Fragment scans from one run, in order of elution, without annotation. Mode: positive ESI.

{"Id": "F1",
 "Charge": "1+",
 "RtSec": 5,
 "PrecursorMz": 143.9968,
 "mz": [56.9652,79.0180,84.9598,88.0232,97.0076,102.9702,120.0236,120.9808,121.9662,122.0192],
 "int": [5,24,100,13,12,20,40,7,6,79]}

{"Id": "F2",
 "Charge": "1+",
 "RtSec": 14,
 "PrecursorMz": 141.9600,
 "mz": [72.9373,82.0138,90.9476,100.0242,101.0250,113.9636,117.9694,118.0348,118.9674,120.0236],
 "int": [29,18,15,100,24,29,26,34,90,35]}

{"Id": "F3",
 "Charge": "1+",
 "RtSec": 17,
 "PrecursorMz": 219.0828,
 "mz": [62.9821,86.9930,159.0504,160.0538,177.0609,178.0595,202.0565,219.0828],
 "int": [11,7,73,2,36,2,4,100]}

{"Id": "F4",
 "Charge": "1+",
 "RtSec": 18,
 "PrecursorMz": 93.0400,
 "mz": [56.9652,60.9581,71.0293,75.0099,80.0344,84.0150],
 "int": [40,13,100,12,24,31]}

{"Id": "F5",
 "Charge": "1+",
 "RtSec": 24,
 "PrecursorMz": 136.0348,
 "mz": [76.9332,84.9596,90.9477,91.0540,97.0076,99.0032,113.0188,117.9594,122.0191,136.0348],
 "int": [5,6,4,9,11,16,44,6,100,30]}

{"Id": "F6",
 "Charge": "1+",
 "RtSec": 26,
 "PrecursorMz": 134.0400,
 "mz": [74.9378,75.9354,84.9597,92.9482,97.0074,111.0231,115.9638,116.9619,120.0235,134.0390],
 "int": [42,15,36,15,35,78,42,16,100,39]}

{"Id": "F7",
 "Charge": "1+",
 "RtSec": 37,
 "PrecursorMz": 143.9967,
 "mz": [56.9652,79.0179,84.9597,88.0231,97.0075,102.9701,120.0235,120.9806,121.9660,122.0191],
 "int": [4,11,100,7,12,20,41,7,5,66]}

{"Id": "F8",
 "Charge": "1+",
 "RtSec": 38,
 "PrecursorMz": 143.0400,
 "mz": [72.9373,78.9971,79.0180,84.9597,88.0231,97.0075,102.0129,102.9702,120.0235,120.9806],
 "int": [4,4,16,83,10,18,8,16,100,6]}

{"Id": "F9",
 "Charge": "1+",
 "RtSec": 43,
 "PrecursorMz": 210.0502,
 "mz": [84.9597,102.9701,126.9890,128.9507,143.9967,144.9996,146.9617,176.9810,186.9643,210.0498],
 "int": [28,3,3,11,3,3,10,3,21,100]}

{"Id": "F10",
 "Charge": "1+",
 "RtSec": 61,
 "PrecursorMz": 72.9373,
 "mz": [55.0547,55.9348,56.0498,56.0580,57.0577,72.9373],
 "int": [77,16,2,2,18,100]}

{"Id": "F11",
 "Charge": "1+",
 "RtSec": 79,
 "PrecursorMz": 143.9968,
 "mz": [56.9652,78.9971,84.9598,97.0076,102.0130,102.9702,120.0236,120.9808,121.9661,122.0192],
 "int": [2,4,100,13,3,20,50,7,8,81]}

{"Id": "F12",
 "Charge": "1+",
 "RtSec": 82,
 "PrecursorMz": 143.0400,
 "mz": [70.0128,72.9373,79.0180,84.9598,88.0232,97.0076,102.0130,102.9702,120.0235,120.9808],
 "int": [6,6,38,100,22,17,7,20,91,7]}

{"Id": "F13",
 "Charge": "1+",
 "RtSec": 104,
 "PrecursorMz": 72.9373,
 "mz": [55.0547,55.9349,56.0498,56.0580,57.0577,72.9374],
 "int": [82,15,2,5,21,100]}

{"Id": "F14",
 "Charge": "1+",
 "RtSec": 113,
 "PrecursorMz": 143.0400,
 "mz": [70.0129,72.9374,79.0180,84.9598,88.0232,97.0076,102.0130,102.9702,120.0236,120.9807],
 "int": [7,6,44,100,23,16,7,19,90,7]}

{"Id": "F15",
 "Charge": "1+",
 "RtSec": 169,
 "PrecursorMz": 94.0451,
 "mz": [56.9652,71.0294,72.0281,80.0346],
 "int": [7,100,2,21]}

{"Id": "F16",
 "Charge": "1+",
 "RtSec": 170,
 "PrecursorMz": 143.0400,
 "mz": [56.9652,70.0128,79.0180,84.9598,88.0231,97.0075,102.0129,102.9702,120.0235,120.9807],
 "int": [7,10,62,100,38,17,7,19,92,8]}

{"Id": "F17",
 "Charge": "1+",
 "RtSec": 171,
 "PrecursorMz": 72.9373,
 "mz": [53.0391,55.0547,55.9349,56.0580,57.0578,61.0107,62.9901,72.9374],
 "int": [2,93,13,5,27,6,5,100]}

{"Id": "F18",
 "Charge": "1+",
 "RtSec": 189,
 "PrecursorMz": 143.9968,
 "mz": [56.9653,79.0180,84.9598,88.0232,97.0076,102.9702,120.0236,120.9808,121.9662,122.0192],
 "int": [5,27,100,14,16,21,49,8,9,96]}

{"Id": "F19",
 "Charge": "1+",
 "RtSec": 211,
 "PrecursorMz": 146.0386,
 "mz": [88.9527,97.0077,120.0236,122.0192,123.0227,123.9645,124.0149,128.9506,130.0079,142.0253],
 "int": [18,43,16,20,17,65,100,40,15,9]}

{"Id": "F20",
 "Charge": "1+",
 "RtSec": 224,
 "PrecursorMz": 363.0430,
 "mz": [84.9599,208.0397,226.0499,232.9280,272.8854,323.0536,335.0494,353.0590,363.0430],
 "int": [8,32,10,6,5,10,42,100,48]}

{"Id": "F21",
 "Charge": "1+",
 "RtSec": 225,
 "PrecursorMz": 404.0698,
 "mz": [208.0398,226.0498,312.8460,335.0500,337.0140,353.0594,363.0432,371.0692,381.0538,382.0590],
 "int": [25,14,3,30,4,91,100,87,23,5]}

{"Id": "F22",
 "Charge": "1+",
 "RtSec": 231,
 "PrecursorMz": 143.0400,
 "mz": [56.9652,70.0128,78.9973,79.0180,84.9598,88.0232,97.0076,102.0128,102.9702,120.0235],
 "int": [7,14,5,93,61,49,19,7,11,100]}

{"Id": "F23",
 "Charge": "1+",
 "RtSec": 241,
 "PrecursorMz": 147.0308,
 "mz": [64.9276,88.9525,97.0076,120.0236,122.0191,123.0225,123.9642,124.0148,128.9503,142.0256],
 "int": [9,14,27,11,23,12,61,100,11,13]}

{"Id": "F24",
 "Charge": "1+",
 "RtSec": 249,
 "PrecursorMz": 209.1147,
 "mz": [84.9597,85.9631,86.9556,102.9702,120.9805,125.9863,126.9895,143.9968,145.0007,209.1146],
 "int": [100,11,7,16,5,11,4,27,8,62]}

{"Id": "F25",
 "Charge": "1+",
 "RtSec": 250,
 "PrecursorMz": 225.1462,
 "mz": [84.9597,101.9497,119.9604,137.9707,143.9963,160.9714,160.9865,162.0075,185.0231,225.1461],
 "int": [50,23,8,6,26,6,7,73,6,100]}

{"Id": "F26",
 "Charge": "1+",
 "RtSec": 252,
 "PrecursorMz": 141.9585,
 "mz": [56.9652,60.9580,70.0128,72.9373,79.0180,88.0231,97.0075,113.9635,118.9678,120.0235],
 "int": [9,8,16,10,100,53,15,10,12,89]}

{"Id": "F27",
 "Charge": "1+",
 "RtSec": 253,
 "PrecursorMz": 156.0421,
 "mz": [56.9652,72.9373,74.9378,90.9476,105.0730,113.9636,114.9656,115.9640,131.9741,156.0420],
 "int": [40,69,17,22,34,100,19,57,40,52]}

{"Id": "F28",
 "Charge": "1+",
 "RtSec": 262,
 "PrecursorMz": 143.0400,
 "mz": [56.9652,60.9581,70.0128,79.0180,84.9597,88.0231,97.0075,102.0129,102.9702,120.0235],
 "int": [9,4,17,100,30,53,11,5,6,56]}

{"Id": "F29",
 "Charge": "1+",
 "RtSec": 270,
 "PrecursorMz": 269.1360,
 "mz": [55.9167,79.0991,99.0034,151.1628,151.1801,195.1364,204.9341,222.9449,269.1353],
 "int": [5,6,7,7,7,7,11,8,100]}

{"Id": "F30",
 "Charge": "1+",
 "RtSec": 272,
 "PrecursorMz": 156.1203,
 "mz": [56.9652,72.9373,74.9378,97.9913,105.0730,113.9636,114.9651,115.9640,133.1043,133.9746],
 "int": [60,27,27,22,100,25,18,100,26,29]}

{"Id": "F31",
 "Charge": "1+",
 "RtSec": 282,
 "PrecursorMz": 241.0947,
 "mz": [83.0216,84.9593,159.0661,176.9382,181.0469,198.0886,199.9964,218.0065,219.9321,241.0940],
 "int": [7,4,6,8,15,5,16,8,4,100]}

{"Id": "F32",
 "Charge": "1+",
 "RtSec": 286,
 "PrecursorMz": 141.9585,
 "mz": [56.9652,60.9580,70.0127,79.0180,88.0231,97.0075,100.0242,102.0129,118.9675,120.0235],
 "int": [9,5,17,100,53,7,2,3,4,38]}

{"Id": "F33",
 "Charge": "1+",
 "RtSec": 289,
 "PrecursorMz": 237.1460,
 "mz": [52.9875,141.9124,213.9222,237.1455],
 "int": [5,7,12,100]}

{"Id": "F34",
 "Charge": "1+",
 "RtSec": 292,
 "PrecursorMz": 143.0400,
 "mz": [56.9652,60.9580,70.0128,79.0179,84.9597,88.0231,97.0075,102.0128,102.9700,120.0234],
 "int": [8,3,18,100,16,50,6,3,3,30]}

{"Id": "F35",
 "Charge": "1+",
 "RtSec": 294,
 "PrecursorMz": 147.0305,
 "mz": [64.9275,64.9551,88.9525,97.0074,105.9538,122.0191,123.0225,123.9642,124.0148,142.0252],
 "int": [10,9,8,13,8,22,9,69,100,16]}

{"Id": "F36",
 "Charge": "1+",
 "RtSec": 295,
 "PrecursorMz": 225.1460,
 "mz": [84.9598,101.9500,119.9603,137.9707,143.9967,160.9863,162.0073,178.9977,180.0175,225.1463],
 "int": [59,36,17,20,34,25,76,6,6,100]}

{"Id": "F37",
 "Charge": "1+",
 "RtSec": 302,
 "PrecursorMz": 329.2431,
 "mz": [84.9596,90.9765,100.1121,151.9153,169.1329,192.1736,220.9354,237.9087,242.9062,329.2436],
 "int": [5,27,9,5,11,5,10,7,8,100]}

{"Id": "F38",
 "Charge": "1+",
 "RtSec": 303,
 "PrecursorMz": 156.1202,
 "mz": [56.9652,72.9373,74.9377,77.0418,93.0366,97.9912,105.0729,115.9639,133.1041,133.9746],
 "int": [35,9,15,10,9,11,100,49,27,15]}

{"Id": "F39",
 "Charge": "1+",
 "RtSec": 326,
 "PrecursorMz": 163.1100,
 "mz": [82.0138,100.0242,105.0334,116.9660,118.0347,123.0400,123.0800,139.9820,140.0296,163.1115],
 "int": [16,100,17,5,34,8,4,16,29,14]}

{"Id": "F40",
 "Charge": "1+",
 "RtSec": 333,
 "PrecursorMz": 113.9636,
 "mz": [62.0242,71.0293,71.9522,72.9373,80.0345,90.9476,91.0011,100.0242,108.9580,113.9637],
 "int": [5,100,3,52,21,19,5,6,4,7]}

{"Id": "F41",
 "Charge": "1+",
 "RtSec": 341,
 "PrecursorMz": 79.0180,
 "mz": [52.0187,53.0028,56.9652,61.0110,62.0188,62.9902,63.9981,79.0213],
 "int": [2,1,13,22,5,2,70,100]}

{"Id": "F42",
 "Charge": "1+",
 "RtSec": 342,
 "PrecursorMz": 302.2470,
 "mz": [84.9595,159.0645,204.1746,205.1769,232.2061,233.1699,237.9079,255.9186,256.8825,302.2471],
 "int": [15,2,43,2,3,2,17,2,9,100]}

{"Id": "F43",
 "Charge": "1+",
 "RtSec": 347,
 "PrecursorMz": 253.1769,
 "mz": [95.0853,253.1782],
 "int": [6,100]}

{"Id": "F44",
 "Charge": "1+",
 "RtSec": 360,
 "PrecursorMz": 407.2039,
 "mz": [90.9766,96.8810,316.0023,319.2888,407.2034],
 "int": [18,3,4,3,100]}

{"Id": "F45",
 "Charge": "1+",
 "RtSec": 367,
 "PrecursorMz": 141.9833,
 "mz": [56.9652,60.9580,70.0128,79.0180,88.0231,97.0283,118.9673,120.0235],
 "int": [9,2,20,100,47,2,6,6]}

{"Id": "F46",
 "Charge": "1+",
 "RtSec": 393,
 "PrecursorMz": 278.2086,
 "mz": [80.9480,90.9767,204.0440,213.9226,278.2088],
 "int": [44,3,4,18,100]}

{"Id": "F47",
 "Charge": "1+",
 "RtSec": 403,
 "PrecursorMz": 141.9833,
 "mz": [56.9652,70.0128,79.0180,88.0231,102.0337,118.9673],
 "int": [9,20,100,44,2,7]}

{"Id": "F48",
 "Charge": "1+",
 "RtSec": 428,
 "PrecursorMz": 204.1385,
 "mz": [72.9374,113.9637,121.9566,131.9742,139.9821,154.9904,163.0507,163.0982,189.1139,204.1384],
 "int": [2,32,2,14,2,6,1,2,3,100]}

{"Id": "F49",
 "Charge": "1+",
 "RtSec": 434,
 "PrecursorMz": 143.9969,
 "mz": [62.9295,72.0092,80.0160,81.0145,84.9598,90.0196,103.9556,120.9648,121.9661,122.0192],
 "int": [17,3,3,25,5,16,11,4,100,52]}

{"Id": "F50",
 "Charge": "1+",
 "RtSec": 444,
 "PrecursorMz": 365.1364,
 "mz": [56.0382,76.0164,161.1657,188.9184,206.9289,224.9393,318.9244,349.2342,365.1358],
 "int": [2,2,2,3,16,11,4,2,100]}

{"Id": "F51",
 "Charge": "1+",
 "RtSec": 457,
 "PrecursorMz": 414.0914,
 "mz": [73.9678,80.9480,86.0282,101.1265,114.1207,346.2362,414.0912],
 "int": [9,27,6,7,7,7,100]}

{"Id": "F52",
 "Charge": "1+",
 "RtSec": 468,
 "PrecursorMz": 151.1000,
 "mz": [78.9989,87.0041,88.0043,97.0096,110.0714,111.0202,115.9641,133.9746,138.9799,151.0980],
 "int": [6,9,100,56,7,42,23,13,9,7]}

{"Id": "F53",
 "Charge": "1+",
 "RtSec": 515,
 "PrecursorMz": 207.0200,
 "mz": [84.9598,115.9640,116.9725,133.9745,143.9967,156.9906,165.9909,184.0014,207.0176],
 "int": [6,100,4,34,2,10,8,13,3]}

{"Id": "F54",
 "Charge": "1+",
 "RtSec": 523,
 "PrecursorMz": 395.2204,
 "mz": [115.9641,116.9719,173.0110,174.9903,177.0055,189.0051,203.0218,313.1661,331.1774,349.1872],
 "int": [32,25,54,54,27,67,23,44,100,39]}

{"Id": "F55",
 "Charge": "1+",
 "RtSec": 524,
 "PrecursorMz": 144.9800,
 "mz": [62.9294,103.9555,120.9648,121.9661,144.9821],
 "int": [18,12,4,100,12]}

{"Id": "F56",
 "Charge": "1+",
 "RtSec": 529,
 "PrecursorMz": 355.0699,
 "mz": [73.0471,91.0574,103.0753,114.0733,268.9781,285.0093,286.0104,303.0201,308.8993,355.0700],
 "int": [32,100,9,8,9,51,6,7,9,39]}

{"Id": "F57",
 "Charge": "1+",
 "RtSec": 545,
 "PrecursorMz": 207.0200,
 "mz": [115.9640,116.9726,133.9745,156.9906,165.9909,184.0014,207.0174],
 "int": [100,4,33,10,8,13,3]}

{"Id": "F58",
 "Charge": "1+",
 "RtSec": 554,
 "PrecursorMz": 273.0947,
 "mz": [54.0744,99.0326,124.0864,156.0416,202.1487,233.0538,249.8707,256.1158,256.1472,273.0936],
 "int": [5,8,8,7,7,7,10,7,8,100]}

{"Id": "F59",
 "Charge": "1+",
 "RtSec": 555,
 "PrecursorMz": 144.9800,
 "mz": [62.9294,103.9555,120.9649,121.9661,144.9820],
 "int": [17,12,3,100,13]}

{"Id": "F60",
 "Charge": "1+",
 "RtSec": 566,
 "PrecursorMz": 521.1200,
 "mz": [91.0573,167.0553,177.0544,223.0637,224.0628,225.0429,227.0212,281.0500,299.0611,300.0621],
 "int": [14,15,7,63,7,63,7,14,100,16]}

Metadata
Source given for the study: food fermentation metagenome
Mass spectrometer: Q Exactive
Preparation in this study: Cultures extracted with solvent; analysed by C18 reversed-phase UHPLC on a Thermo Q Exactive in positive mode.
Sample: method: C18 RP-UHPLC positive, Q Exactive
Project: cheese cultures - Jan 2018
MassIVE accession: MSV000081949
